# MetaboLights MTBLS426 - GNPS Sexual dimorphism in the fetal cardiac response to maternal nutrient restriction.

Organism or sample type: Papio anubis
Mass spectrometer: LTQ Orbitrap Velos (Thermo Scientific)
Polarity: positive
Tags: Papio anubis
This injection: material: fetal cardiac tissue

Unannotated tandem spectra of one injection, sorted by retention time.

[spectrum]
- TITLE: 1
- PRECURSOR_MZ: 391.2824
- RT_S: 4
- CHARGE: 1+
# mass/charge  Intensity
71.087  10
113.143  37
149.004  100
166.912  28
261.121  20
278.007  6
279.178  71
347.073  4
379.710  9

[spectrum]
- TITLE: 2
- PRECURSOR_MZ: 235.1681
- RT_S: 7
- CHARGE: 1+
# mass/charge  Intensity
63.968  5
93.106  7
133.010  8
147.007  29
149.166  16
150.192  6
173.188  8
175.077  22
177.004  10
179.219  22
180.050  18
199.174  7
217.166  100
218.153  19

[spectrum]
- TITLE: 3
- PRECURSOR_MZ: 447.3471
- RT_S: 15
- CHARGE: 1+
# mass/charge  Intensity
99.067  19
141.059  65
149.102  12
196.112  11
283.145  8
288.347  9
289.165  96
307.163  43
307.767  8
342.963  11
355.272  7
370.457  8
381.699  8
388.812  5
403.270  8
404.871  6
405.957  5
429.270  44
430.399  12
431.163  100

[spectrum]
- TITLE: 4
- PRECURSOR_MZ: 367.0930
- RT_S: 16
# mass/charge  Intensity
97.100  11
122.942  11
147.097  23
215.913  4
239.241  17
240.949  19
245.180  16
269.164  16
279.223  11
291.926  5
293.185  14
296.321  25
300.279  11
307.118  25
308.035  11
308.999  32
321.154  8
331.384  22
339.370  9
344.037  7
349.368  100
350.892  12

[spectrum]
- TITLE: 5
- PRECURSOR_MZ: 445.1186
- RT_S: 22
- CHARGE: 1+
# mass/charge  Intensity
137.018  8
259.201  5
291.359  6
329.362  6
341.070  5
359.105  6
383.075  7
385.045  6
409.182  6
410.154  7
427.300  23
429.228  100

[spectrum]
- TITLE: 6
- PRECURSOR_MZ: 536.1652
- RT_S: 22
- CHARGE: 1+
# mass/charge  Intensity
281.039  31
284.833  7
298.964  15
415.179  8
429.354  5
476.073  6
502.430  7
503.295  45
517.574  16
519.126  100

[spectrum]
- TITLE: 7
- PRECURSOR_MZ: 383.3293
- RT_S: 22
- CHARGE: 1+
# mass/charge  Intensity
107.029  8
117.031  5
157.074  16
159.138  5
161.079  20
163.070  10
168.106  12
171.130  11
211.015  7
213.213  4
225.144  18
231.200  9
235.203  9
244.175  9
247.101  28
249.235  9
253.188  11
271.082  25
282.961  6
292.924  7
295.221  22
306.858  8
323.001  14
323.887  21
327.194  9
338.268  9
365.117  100
366.339  25

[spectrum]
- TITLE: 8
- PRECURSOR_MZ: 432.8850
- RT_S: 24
# mass/charge  Intensity
127.050  7
147.129  9
149.114  15
169.040  8
185.179  21
215.013  18
221.168  10
227.126  8
250.204  8
275.190  12
291.049  13
302.376  11
307.310  9
321.031  100
323.058  67
341.388  11
344.273  17
355.363  18
359.441  18
360.272  9
371.446  21
372.958  10
387.306  10
388.197  8
397.178  59
398.398  13
415.358  29
416.465  15

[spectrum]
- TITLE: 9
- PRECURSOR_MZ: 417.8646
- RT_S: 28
# mass/charge  Intensity
115.861  10
123.085  9
183.018  7
213.149  17
258.197  14
281.191  15
295.287  16
298.273  16
319.866  11
321.972  15
337.068  24
354.055  15
355.240  34
373.017  24
381.769  18
399.093  26
400.140  74
400.977  100

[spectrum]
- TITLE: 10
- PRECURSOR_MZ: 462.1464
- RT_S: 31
# mass/charge  Intensity
86.066  13
243.188  6
251.134  6
342.308  4
378.792  11
387.881  10
399.268  24
401.256  15
401.879  19
444.098  34
445.206  100

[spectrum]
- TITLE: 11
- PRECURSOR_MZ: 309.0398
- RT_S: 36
# mass/charge  Intensity
153.187  11
169.100  10
170.961  10
181.214  5
197.007  11
208.777  10
218.924  18
237.300  12
251.170  32
252.202  7
255.222  4
263.104  7
265.027  6
267.276  4
277.146  5
281.229  13
291.298  100

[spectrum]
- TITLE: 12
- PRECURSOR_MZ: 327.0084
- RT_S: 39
# mass/charge  Intensity
111.071  11
118.975  5
132.984  20
174.916  18
180.131  17
183.069  10
210.249  8
221.106  10
239.223  6
251.092  100
267.089  30
283.997  7
285.195  18
291.247  11
296.740  8
308.320  21
309.306  28
310.320  13
